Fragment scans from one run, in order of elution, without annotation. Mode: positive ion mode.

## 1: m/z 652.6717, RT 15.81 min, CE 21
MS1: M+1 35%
85.107:6 88.112:100 114.084:7 181.901:6 413.016:7 565.568:11 652.673:31

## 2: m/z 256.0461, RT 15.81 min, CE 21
88.076:7 125.107:8 194.009:59 256.046:100

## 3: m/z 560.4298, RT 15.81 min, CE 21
117.964:63 141.169:58 149.953:65 158.964:100 170.154:70

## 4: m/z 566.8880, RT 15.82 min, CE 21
60.070:26 70.996:27 98.966:24 125.094:28 149.097:26 158.964:100 203.031:31 219.743:34 282.280:63 283.283:52 299.305:48 300.309:32 309.327:32 311.314:57 327.338:36 328.339:40 367.301:23 430.914:77

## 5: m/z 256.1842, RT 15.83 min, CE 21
125.107:1 157.079:1 194.009:5 256.184:100

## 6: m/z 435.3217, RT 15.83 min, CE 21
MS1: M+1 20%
68.008:33 105.023:31 109.909:30 124.992:31 135.979:35 143.933:28 190.011:31 202.225:29 257.921:31 266.251:30 435.325:100

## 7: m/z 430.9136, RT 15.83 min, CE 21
60.081:6 64.978:10 71.018:3 131.112:4 134.085:4 158.964:100 166.828:3 168.833:3 256.024:3 309.680:4 394.128:3 430.914:17

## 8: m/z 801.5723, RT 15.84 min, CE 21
134.967:21 139.123:37 143.826:28 203.085:100 240.016:21 248.968:22 319.005:27 473.784:21 656.428:22 760.121:23 794.465:49

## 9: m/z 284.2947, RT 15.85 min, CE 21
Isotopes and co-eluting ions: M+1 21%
284.056:1 284.295:100

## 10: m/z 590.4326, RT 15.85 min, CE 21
95.123:16 102.128:100 284.970:15 466.920:15 590.432:33

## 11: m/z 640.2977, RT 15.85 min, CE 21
87.042:17 87.955:17 102.128:100 199.057:16 236.240:22 390.276:18 408.442:18 517.100:17 551.883:16 570.213:21 637.829:17

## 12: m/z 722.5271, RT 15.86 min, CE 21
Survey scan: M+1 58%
126.017:2 147.810:2 169.046:2 245.247:2 295.860:2 297.969:2 443.974:2 495.265:10 551.328:19 607.390:31 663.454:31 722.526:100

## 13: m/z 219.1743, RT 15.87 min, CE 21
81.066:2 202.068:2 219.174:100

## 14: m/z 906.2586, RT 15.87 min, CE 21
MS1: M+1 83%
100.913:16 221.085:18 226.842:13 235.980:14 299.062:16 355.070:23 373.454:18 391.149:18 392.343:15 906.258:100

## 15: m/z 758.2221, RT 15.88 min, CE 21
149.045:6 184.074:5 192.044:3 204.000:4 221.086:5 239.095:6 277.349:3 281.052:15 299.062:27 326.776:3 341.017:9 355.070:18 359.028:18 415.037:12 429.088:13 503.108:11 545.002:3 758.222:100

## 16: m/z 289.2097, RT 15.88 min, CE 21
67.978:13 88.112:100 147.152:11

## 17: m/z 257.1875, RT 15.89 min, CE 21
109.966:1 187.998:1 194.009:1 195.012:3 203.070:1 204.807:1 211.771:1 228.094:1 251.247:1 257.187:100

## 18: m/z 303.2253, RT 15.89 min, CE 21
68.064:6 77.105:6 102.128:100 154.948:6 258.080:8

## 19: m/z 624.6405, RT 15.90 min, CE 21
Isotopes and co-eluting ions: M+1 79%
88.112:100 102.139:18 105.986:19 122.865:17 153.966:16 317.737:19 426.320:17 497.051:19 513.256:41 531.584:18 566.570:19 569.318:25

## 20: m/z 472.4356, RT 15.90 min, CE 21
102.128:100 140.980:43 145.122:54 244.298:48 250.312:43 332.821:46 383.081:50

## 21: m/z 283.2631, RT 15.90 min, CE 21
89.060:5 245.985:5 283.263:100

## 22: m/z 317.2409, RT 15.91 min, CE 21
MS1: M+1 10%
85.009:11 102.128:100

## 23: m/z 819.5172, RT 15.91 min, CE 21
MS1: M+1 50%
98.061:74 125.088:75 145.000:74 156.175:87 253.113:76 336.227:77 726.681:75 814.853:100

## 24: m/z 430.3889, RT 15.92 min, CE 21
60.081:8 64.978:13 72.970:3 98.984:7 158.964:100 208.954:4 307.083:4 327.392:3 430.390:10

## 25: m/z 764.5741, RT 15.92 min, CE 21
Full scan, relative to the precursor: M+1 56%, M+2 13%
102.128:100 663.454:1 764.574:35

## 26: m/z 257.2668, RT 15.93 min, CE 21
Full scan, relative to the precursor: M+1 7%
88.076:1 113.062:1 183.078:1 195.014:1 196.004:1 257.267:100

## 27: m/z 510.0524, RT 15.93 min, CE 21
63.039:95 76.942:83 102.050:84 199.173:88 203.896:89 217.944:88 257.026:100 379.262:87

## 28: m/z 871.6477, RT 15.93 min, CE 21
95.029:9 102.065:9 117.067:10 209.201:100 297.009:10 325.149:9 346.293:9

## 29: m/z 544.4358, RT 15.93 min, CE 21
104.000:80 260.212:93 276.176:88 334.321:81 364.219:88 472.171:100 474.035:95

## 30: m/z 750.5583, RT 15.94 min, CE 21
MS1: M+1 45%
88.112:100 551.328:1 607.389:1 750.558:56

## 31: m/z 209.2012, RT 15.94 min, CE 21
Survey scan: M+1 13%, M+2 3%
149.023:4 167.034:1 209.201:100

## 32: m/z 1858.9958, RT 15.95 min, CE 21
208.573:84 641.669:80 1534.286:100

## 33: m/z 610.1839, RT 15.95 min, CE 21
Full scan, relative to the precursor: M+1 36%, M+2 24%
71.920:11 110.983:11 216.851:11 221.085:12 271.042:11 285.010:10 355.070:88 537.535:29 610.185:100

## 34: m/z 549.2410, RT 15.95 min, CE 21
109.132:37 139.012:35 185.217:36 354.164:38 379.421:35 409.736:38 413.267:100

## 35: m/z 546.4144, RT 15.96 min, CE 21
57.924:51 156.138:100 164.012:48 187.063:48 193.963:45 209.121:44

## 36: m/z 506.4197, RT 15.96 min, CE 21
55.078:81 58.065:94 116.107:100 486.421:85

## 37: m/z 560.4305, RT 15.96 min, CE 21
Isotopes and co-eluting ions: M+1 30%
68.939:32 121.836:35 158.964:69 170.154:100 171.077:36

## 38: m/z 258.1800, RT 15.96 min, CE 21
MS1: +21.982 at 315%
71.086:5 196.006:4 205.767:4 235.289:4 253.135:4 258.179:100

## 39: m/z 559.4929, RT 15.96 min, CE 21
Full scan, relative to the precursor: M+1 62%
99.991:50 156.074:51 202.059:74 306.260:51 475.399:83 517.446:100

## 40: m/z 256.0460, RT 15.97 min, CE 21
88.076:8 125.107:10 194.009:63 256.046:100

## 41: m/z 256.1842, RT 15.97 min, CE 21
88.076:1 125.107:1 194.009:5 256.184:100

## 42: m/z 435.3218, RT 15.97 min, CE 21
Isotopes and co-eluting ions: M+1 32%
74.036:19 126.122:24 265.265:21 276.254:19 322.049:20 435.323:100

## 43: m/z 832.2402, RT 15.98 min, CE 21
93.920:7 102.128:6 143.112:5 158.963:6 212.875:6 221.084:8 239.095:8 281.052:13 299.062:15 355.069:48 359.818:6 371.783:6 415.036:6 496.700:7 832.239:100

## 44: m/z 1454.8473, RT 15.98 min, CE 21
191.131:64 195.122:68 213.105:100 368.363:78 378.037:76 391.791:83 742.603:77

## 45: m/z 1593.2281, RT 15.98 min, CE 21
165.244:79 189.316:78 216.050:81 219.201:80 222.448:100 257.480:91 275.332:84 685.954:88 703.350:88

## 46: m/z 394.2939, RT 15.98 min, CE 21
61.994:50 71.086:60 122.963:44 150.027:58 209.117:100 374.940:46 394.298:80

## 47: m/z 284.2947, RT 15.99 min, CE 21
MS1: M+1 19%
284.056:1 284.295:100

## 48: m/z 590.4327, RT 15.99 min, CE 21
91.931:13 102.128:100 158.034:17 325.075:13 383.318:13 590.427:23

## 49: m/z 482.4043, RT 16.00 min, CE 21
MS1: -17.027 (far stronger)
77.979:20 89.060:52 245.049:26 267.931:19 282.258:30 283.175:100 425.250:24 452.268:22 482.404:92

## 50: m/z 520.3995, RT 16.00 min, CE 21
63.236:89 66.916:87 72.081:95 79.413:100 96.269:99 106.623:91 115.410:89 263.647:85 426.537:84

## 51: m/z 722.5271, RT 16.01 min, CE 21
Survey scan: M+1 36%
84.963:2 88.013:2 94.944:2 145.968:2 212.928:3 243.824:2 379.751:2 426.044:3 495.266:9 551.327:22 567.559:2 607.390:28 663.453:35 666.969:3 722.526:100

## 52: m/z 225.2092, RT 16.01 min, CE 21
88.112:22 100.112:84 102.128:100

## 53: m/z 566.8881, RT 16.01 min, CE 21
64.977:44 91.105:43 107.995:36 158.964:99 177.158:36 209.984:41 281.294:44 282.279:98 283.282:100 299.306:42 300.310:73 310.311:92 310.331:56 327.337:58 328.340:76 430.913:58

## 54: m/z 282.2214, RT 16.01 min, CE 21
161.169:4 278.126:4 282.222:100

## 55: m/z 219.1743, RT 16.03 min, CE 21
51.950:2 108.064:2 148.853:3 177.091:4 219.174:100

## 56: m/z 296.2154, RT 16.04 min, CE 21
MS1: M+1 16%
83.086:1 125.107:23 207.186:42 260.886:1 296.215:100

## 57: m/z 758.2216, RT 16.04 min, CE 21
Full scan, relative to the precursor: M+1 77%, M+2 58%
105.959:3 149.045:7 157.847:3 221.084:7 225.042:3 239.095:3 281.052:12 295.103:3 299.061:23 341.018:11 355.070:12 359.029:9 415.037:14 429.088:14 482.969:3 503.108:7 516.181:3 758.221:100

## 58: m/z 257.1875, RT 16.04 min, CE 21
88.076:1 119.070:1 194.010:1 195.012:3 196.004:1 248.202:1 257.187:100

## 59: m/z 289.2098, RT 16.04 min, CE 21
88.112:100 100.029:10 112.902:10 185.067:11 204.226:11

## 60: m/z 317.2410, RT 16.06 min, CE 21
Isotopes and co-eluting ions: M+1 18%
93.880:12 102.128:100 108.898:12 109.960:12 152.162:11 303.910:13

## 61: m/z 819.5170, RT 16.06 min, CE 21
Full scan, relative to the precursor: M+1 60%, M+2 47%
98.107:49 114.020:49 122.127:56 156.175:100 172.989:54 174.038:54 182.080:51 204.987:48 571.948:56 741.621:57

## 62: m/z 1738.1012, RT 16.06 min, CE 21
160.466:66 176.695:73 187.532:66 194.393:75 264.724:77 394.932:70 1363.398:100

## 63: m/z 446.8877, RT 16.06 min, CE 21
55.978:40 56.039:40 72.989:39 149.023:45 174.938:100

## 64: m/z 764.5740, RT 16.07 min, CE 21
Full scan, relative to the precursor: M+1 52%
102.128:100 607.391:2 663.453:1 764.574:39

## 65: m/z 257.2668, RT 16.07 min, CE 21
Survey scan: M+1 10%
88.076:1 195.012:3 196.005:2 202.090:1 257.267:100

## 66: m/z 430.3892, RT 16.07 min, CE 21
51.039:5 60.081:6 64.978:17 91.057:5 158.964:100 165.008:4 187.815:4 280.030:5 412.769:4 430.389:7

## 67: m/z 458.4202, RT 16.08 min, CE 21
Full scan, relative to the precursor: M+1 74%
61.360:57 69.280:52 88.112:100 88.586:48 92.830:58 93.231:51 93.635:56 97.665:54 105.756:54 199.651:50 237.193:52 285.450:53

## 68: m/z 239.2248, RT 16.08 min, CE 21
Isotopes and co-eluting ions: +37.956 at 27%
89.060:8 102.128:100 133.086:7 177.200:7

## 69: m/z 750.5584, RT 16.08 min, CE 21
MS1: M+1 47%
88.112:100 607.389:1 663.453:2 750.558:55

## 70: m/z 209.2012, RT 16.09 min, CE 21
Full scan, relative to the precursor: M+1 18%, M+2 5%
149.023:4 167.034:1 209.201:100

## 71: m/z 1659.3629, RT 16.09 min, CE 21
156.978:92 208.759:87 215.980:90 234.954:83 343.428:92 350.521:83 372.373:87 512.977:98 593.044:99 599.401:91 1040.364:100 1552.587:98 1646.796:100

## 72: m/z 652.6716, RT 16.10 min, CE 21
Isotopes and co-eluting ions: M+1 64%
75.011:10 88.112:100 98.047:7 141.837:9 149.008:7 202.976:7 233.208:7 329.336:10 354.839:8 532.527:9 536.054:9 565.565:17 652.670:29

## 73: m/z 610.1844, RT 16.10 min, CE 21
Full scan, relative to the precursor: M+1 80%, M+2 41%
79.953:10 221.085:14 299.062:14 355.069:100 355.683:10 367.930:11 415.030:12 443.298:11 537.534:13 610.185:88

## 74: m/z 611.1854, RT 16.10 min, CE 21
74.097:19 102.975:13 180.890:14 355.071:25 356.070:42 483.023:16 537.537:18 611.186:100

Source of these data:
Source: Homo sapiens; human cytomegalovirus
Mass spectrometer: Thermo Orbitrap Exploris 240
Dose: 100 ug/mL
Strain: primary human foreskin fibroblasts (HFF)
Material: cultured primary fibroblast cells
Treatment: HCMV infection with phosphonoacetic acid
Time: 72 hours post infection
Method: positive mode, reversed phase C18
Dataset: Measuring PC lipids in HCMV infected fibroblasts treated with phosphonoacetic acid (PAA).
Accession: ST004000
